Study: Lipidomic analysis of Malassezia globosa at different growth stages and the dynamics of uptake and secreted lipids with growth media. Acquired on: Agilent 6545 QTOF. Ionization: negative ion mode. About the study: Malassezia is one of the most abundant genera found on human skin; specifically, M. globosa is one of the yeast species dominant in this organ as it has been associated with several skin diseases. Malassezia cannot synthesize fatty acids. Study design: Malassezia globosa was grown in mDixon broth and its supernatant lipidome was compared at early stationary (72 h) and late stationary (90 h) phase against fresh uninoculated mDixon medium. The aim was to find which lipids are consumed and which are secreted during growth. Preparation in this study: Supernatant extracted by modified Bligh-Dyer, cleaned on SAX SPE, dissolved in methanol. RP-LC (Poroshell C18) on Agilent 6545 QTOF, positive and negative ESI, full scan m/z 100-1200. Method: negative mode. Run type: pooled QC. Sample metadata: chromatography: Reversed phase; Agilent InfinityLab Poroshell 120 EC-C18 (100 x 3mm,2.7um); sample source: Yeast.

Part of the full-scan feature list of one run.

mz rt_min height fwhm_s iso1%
146.966 0.65 4.4e3 1 -
129.976 0.66 5.1e3 5 -
1265.698 0.68 6.5e3 3 61
1177.645 0.68 6.2e3 3 60
1309.725 0.68 5.3e3 3 75
1353.750 0.68 4.4e3 3 68
1089.594 0.68 4.4e3 4 52
1397.776 0.68 4.0e3 3 58
1045.567 0.68 3.5e3 3 -
1221.671 0.69 6.3e3 3 59
1133.619 0.69 5.3e3 3 59
708.913 0.69 4.1e3 3 53
694.897 0.69 3.8e3 3 42
955.972 0.69 3.4e3 5 24
274.972 0.69 3.2e3 3 -
288.988 0.70 3.4e3 3 21
191.074 0.72 3.6e4 2 7
190.077 0.72 9.8e3 2 -
259.062 0.72 4.8e3 3 -
315.039 0.72 3.5e3 2 -
189.058 0.72 2.1e4 2 11
145.032 0.72 1.4e4 2 7
117.037 0.72 1.3e4 2 -
219.069 0.72 1.0e4 2 -
231.069 0.72 7.0e3 2 -
188.062 0.72 6.2e3 2 -
165.056 0.72 5.5e3 4 -
264.093 0.72 4.9e3 2 -
217.053 0.72 4.8e3 1 -
405.137 0.72 3.7e3 1 -
144.035 0.72 3.4e3 2 -
187.078 0.72 3.3e3 2 -
265.090 0.73 1.8e4 2 16
231.105 0.73 7.2e3 1 -
293.085 0.73 5.1e3 1 23
115.021 0.73 4.6e3 2 -
131.071 0.73 3.5e3 5 -
159.009 0.74 6.9e3 2 -
158.012 0.74 5.9e3 2 -
205.014 0.74 4.0e3 2 -
